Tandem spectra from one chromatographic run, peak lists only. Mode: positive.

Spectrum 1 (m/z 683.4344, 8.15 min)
597.3215|2
683.4340|100

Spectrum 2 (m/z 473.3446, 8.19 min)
473.3431|100

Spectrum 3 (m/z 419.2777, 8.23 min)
127.0361|1
142.0589|1
171.0621|2
253.1823|1
293.1344|4
297.2162|1
297.2769|24
298.2792|20
299.2793|4
315.2155|2
316.2239|1
333.1685|3
334.1685|1
377.1627|2
416.3735|2
419.2751|100

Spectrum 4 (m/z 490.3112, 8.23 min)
487.3013|5
487.3578|56
487.8105|4
488.3625|47
490.3086|100

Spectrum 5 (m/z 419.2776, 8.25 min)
127.0353|1
142.0607|1
155.0685|1
171.0658|1
253.1816|1
293.1359|6
294.1402|1
297.2769|19
298.2798|9
299.2841|2
315.2221|1
333.1642|2
334.1703|1
335.1810|1
377.1642|1
416.3723|2
417.3781|1
419.2757|100

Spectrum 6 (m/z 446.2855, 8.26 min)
310.3090|9
377.2154|9
443.2770|12
443.3330|100
443.7710|10
444.3362|56
446.2809|72

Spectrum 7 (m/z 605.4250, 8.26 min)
428.2759|3
605.4208|100

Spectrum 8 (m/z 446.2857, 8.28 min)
177.1163|5
443.3331|100
444.3354|80
446.2807|40

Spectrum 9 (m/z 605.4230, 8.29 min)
604.3726|5
605.4215|100
605.4945|9

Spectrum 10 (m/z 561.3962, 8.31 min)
561.3960|100

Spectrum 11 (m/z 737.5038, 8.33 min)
737.3790|2
737.5018|100

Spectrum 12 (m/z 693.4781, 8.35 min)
693.4755|100

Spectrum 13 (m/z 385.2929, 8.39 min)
297.2785|100
298.2806|18
324.3250|59
325.3281|14
385.2895|19

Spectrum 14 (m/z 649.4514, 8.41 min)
649.3490|2
649.4479|100

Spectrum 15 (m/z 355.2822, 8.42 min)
283.2605|12
309.3250|5
324.3272|5
353.2632|8
353.3517|100
355.2804|98

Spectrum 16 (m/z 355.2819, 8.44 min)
283.2617|17
284.2644|3
310.3092|3
324.3312|3
353.2687|3
353.3515|67
355.2805|100

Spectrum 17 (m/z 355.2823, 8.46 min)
141.1045|2
283.2619|14
284.2631|4
309.3232|3
310.3141|2
353.2670|3
353.3503|42
355.2803|100

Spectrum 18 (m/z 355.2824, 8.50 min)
283.2617|13
284.2682|4
285.2682|2
296.3341|3
353.3522|20
355.2812|100

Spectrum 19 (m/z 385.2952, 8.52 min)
297.2789|36
298.2822|6
385.2941|100

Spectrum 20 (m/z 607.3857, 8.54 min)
144.0745|3
333.1877|3
604.3766|3
604.8727|6
605.4222|20
607.3839|100

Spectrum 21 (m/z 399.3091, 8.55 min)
309.2772|11
310.2818|3
397.2894|1
399.3073|100

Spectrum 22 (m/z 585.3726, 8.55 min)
166.0849|2
177.1103|2
188.1009|2
201.1098|2
309.2722|3
333.1884|2
377.2142|3
391.1836|2
582.3579|2
582.8660|3
583.3726|1
585.3701|100

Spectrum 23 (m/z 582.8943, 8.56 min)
133.0862|67
144.0763|67
166.0883|42
177.1154|100
188.1051|39
254.1428|44
333.1860|59
419.2290|50

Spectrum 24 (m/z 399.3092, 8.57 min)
283.2572|2
297.2763|1
309.2761|12
310.2786|3
311.2872|1
397.2908|2
399.3068|100

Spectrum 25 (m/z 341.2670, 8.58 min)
341.2644|100

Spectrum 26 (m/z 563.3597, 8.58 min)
133.0844|2
144.0757|4
166.0848|2
177.1109|2
188.1033|1
282.2681|1
289.1584|3
331.1703|1
333.1875|3
377.2227|2
427.2083|2
560.3551|2
560.8467|5
561.3972|14
563.3568|100

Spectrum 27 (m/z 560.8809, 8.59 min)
117.0888|38
133.0865|74
144.0764|100
177.1111|68
210.1135|32
221.1403|58
289.1608|49
333.1836|57
375.1916|30
377.2126|30
385.2466|34
427.2039|36
538.3445|35

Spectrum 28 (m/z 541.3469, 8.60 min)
133.0859|3
144.0744|2
166.0880|2
177.1126|1
183.2083|1
215.1281|1
243.1157|1
283.2604|2
333.1890|2
340.3205|3
377.2121|2
399.2742|1
487.3495|1
525.2772|2
538.3332|3
538.8433|2
539.3365|1
541.3445|100

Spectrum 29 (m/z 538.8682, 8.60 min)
117.0935|31
133.0875|81
144.0774|85
166.0911|100
177.1114|96
221.1374|40
283.2631|69
289.1628|54
333.1872|48
340.3189|81
341.3317|31
421.2460|37
463.2491|30
525.2908|46

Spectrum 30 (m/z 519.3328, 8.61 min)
133.0855|2
144.0762|2
166.0886|3
177.1110|2
221.1365|1
331.1752|1
333.1875|2
359.2087|1
375.1975|1
377.2115|1
516.3239|3
516.3873|1
516.8252|2
517.3662|9
519.3324|100

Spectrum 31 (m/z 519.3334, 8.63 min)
133.0864|2
144.0765|3
166.0888|2
177.1121|3
188.1003|1
199.0902|1
221.1342|2
233.0690|1
289.1603|1
333.1912|3
419.2305|1
421.2443|2
481.2564|1
516.3286|3
516.8273|2
517.3666|4
519.3309|100

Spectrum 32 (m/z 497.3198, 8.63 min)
133.0863|2
134.0890|1
144.0748|2
166.0921|1
177.1126|3
217.1055|1
289.1566|2
333.1848|2
375.1975|1
377.2162|2
421.2449|1
481.2640|1
494.3076|2
494.8114|3
497.3189|100

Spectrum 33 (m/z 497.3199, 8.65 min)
133.0864|3
144.0759|4
177.1119|4
233.0708|1
289.1605|1
331.1780|1
333.1822|2
377.2131|1
419.2229|1
443.3018|1
481.2556|2
494.3089|4
494.8146|3
497.3177|100

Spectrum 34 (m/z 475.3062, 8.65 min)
133.0855|2
144.0752|4
177.1112|6
221.1357|1
282.2753|2
289.1576|2
311.2920|3
333.1843|1
377.2141|2
391.1807|2
421.2248|1
472.2270|2
472.2920|2
472.8015|6
473.3444|7
475.3050|100

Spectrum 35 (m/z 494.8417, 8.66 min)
133.0866|100
144.0758|68
166.0879|54
177.1110|89
188.1008|50
289.1600|36
333.1851|61
375.1971|37
377.2129|69
414.2872|31
419.2310|29
421.2477|46
481.2625|38

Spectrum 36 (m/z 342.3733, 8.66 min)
161.0677|3
342.3719|100

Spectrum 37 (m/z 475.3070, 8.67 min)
133.0837|3
177.1106|2
221.1376|2
233.0679|2
282.2788|2
311.2932|2
321.1273|1
333.1873|4
334.1907|2
375.1934|2
377.2083|2
419.2213|1
472.2944|2
472.7975|4
473.2978|2
473.3398|5
473.8042|2
475.3052|100

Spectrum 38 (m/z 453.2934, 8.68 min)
289.1586|3
370.2978|6
371.3050|4
450.2829|4
450.7822|4
451.2888|3
453.2928|100

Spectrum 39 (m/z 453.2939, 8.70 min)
133.0877|5
144.0755|3
177.1115|5
199.0954|2
233.0679|3
289.1600|3
333.1857|3
369.2907|4
370.2973|6
371.3019|4
385.2539|2
437.2349|2
450.2810|3
450.7849|7
451.2807|4
453.2902|100

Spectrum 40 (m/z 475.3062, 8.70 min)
311.2961|5
333.1841|6
472.7916|6
473.2357|10
473.3453|10
475.3047|100

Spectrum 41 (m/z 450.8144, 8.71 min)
133.0851|4
177.1151|6
369.2957|100
370.2990|26
377.2170|5

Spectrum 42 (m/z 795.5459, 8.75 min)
795.5452|100

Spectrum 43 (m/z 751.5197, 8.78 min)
751.2211|1
751.2700|1
751.3976|1
751.5184|100

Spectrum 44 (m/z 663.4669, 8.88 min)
663.2515|1
663.4660|100

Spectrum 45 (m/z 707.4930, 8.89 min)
707.4909|100

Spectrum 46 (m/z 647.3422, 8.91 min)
527.3927|4
528.3984|2
647.3394|100

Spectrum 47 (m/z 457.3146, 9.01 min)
311.2910|4
337.3090|12
338.3108|4
339.3244|6
340.3263|3
399.3007|8
457.3130|100

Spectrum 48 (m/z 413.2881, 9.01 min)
310.3094|4
311.2931|35
312.2960|9
355.2798|4
413.2860|100

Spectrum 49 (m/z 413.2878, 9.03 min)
113.0717|3
131.0810|6
310.3083|26
311.2949|51
312.2975|7
323.2917|4
355.2770|3
413.2846|100

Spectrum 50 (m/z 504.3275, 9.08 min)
133.0828|5
221.1332|5
333.1865|4
377.2101|4
501.3399|9
501.3688|10
501.8326|4
502.3739|10
504.3250|100

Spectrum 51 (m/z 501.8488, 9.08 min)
133.0848|54
144.0738|57
177.1113|66
499.3708|100

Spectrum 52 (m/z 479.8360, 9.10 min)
133.0858|100
144.0759|93
166.0832|52
177.1096|76
289.1539|72
375.1932|64
399.2800|49
419.2255|72
457.2892|62

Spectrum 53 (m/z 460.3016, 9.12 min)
324.3192|4
333.1838|6
377.2177|7
457.3497|9
458.3522|9
460.2990|100

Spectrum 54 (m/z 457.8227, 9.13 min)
144.0767|100
166.0856|73
177.1116|90
309.2847|63
337.3074|86
437.2387|96

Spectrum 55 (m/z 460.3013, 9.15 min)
311.2878|9
457.3433|23
458.3472|10
460.2989|100

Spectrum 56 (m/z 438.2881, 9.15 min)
435.2799|11
435.7814|10
438.2845|100

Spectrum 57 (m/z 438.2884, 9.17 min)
435.2742|17
438.2859|100

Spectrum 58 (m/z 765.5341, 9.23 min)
765.5303|100

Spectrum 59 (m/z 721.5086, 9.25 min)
720.1093|1
720.7770|1
721.5056|100

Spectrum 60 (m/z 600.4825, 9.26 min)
215.1269|92
216.1315|16
311.2935|100
312.2944|21
313.2993|5
600.4822|30

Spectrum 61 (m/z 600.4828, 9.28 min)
215.1263|76
216.1301|10
311.2929|100
312.2957|30
600.4776|30

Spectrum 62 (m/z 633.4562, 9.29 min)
633.4525|100

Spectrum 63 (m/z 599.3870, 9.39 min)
133.0858|3
144.0761|6
215.1259|10
221.1338|4
311.2955|9
333.1863|4
599.3869|100

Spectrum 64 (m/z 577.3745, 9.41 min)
133.0868|4
144.0762|5
166.0884|4
177.1116|5
333.1869|4
421.2466|3
569.3132|2
574.3906|3
575.3502|3
575.4040|8
577.3724|100

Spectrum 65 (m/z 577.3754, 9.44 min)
178.1145|5
574.3964|7
575.3975|7
577.3730|100

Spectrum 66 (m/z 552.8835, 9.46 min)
133.0831|79
144.0761|68
166.0898|54
177.1111|78
199.1322|100
221.1376|49
309.2780|96
311.2888|70
333.1898|50
377.2115|71
421.2339|52

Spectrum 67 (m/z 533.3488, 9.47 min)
133.0839|8
134.0877|2
144.0772|3
177.1113|4
251.0766|2
377.2188|6
530.3433|2
530.8397|3
531.3766|4
533.3461|100

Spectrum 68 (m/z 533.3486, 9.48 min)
133.0851|4
144.0764|4
166.0901|2
177.1136|3
188.1023|2
221.1366|2
289.1581|2
296.2989|1
333.1844|2
377.2120|2
421.2381|2
457.3067|2
481.2560|1
525.2863|2
530.8269|2
531.3376|2
531.3842|2
533.3462|100

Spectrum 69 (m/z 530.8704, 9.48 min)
133.0864|66
134.0924|23
144.0764|68
166.0898|31
177.1113|51
188.1013|25
221.1354|19
289.1631|31
331.1647|25
333.1855|37
375.1993|19
377.2106|38
378.2130|18
419.2254|21
421.2392|21
441.3141|20
526.2892|19
529.3690|100

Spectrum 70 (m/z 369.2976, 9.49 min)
106.0875|10
283.2645|6
311.2939|13
324.3617|3
354.3398|5
369.2960|100

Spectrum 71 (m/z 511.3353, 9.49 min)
133.0855|2
144.0767|7
166.0892|2
177.1132|2
259.1309|2
326.3030|2
333.1876|4
377.2134|2
397.2709|12
398.2714|3
439.2798|2
455.3162|4
456.3083|3
458.3096|2
481.2560|2
508.3263|3
508.8199|2
511.3330|100

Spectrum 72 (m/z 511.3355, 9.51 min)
133.0836|4
144.0751|5
177.1114|4
289.1584|3
333.1754|4
377.2138|4
397.2687|23
398.2774|7
439.2720|4
455.3109|9
508.8224|3
511.3331|100

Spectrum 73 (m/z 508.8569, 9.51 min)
133.0874|84
144.0752|61
166.0895|52
177.1114|100
178.1168|55
188.1010|47
221.1360|43
333.1881|86
334.1911|52
397.2687|52
481.2668|47

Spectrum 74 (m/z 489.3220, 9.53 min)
133.0859|3
166.0921|3
177.1103|5
333.1847|5
377.2067|5
481.2628|3
486.3151|4
486.8080|3
489.3213|100

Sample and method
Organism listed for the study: Homo sapiens
Mass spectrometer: maXis
Health: no asthma
Material: child mattress dust
Study: Mattress Dust
MassIVE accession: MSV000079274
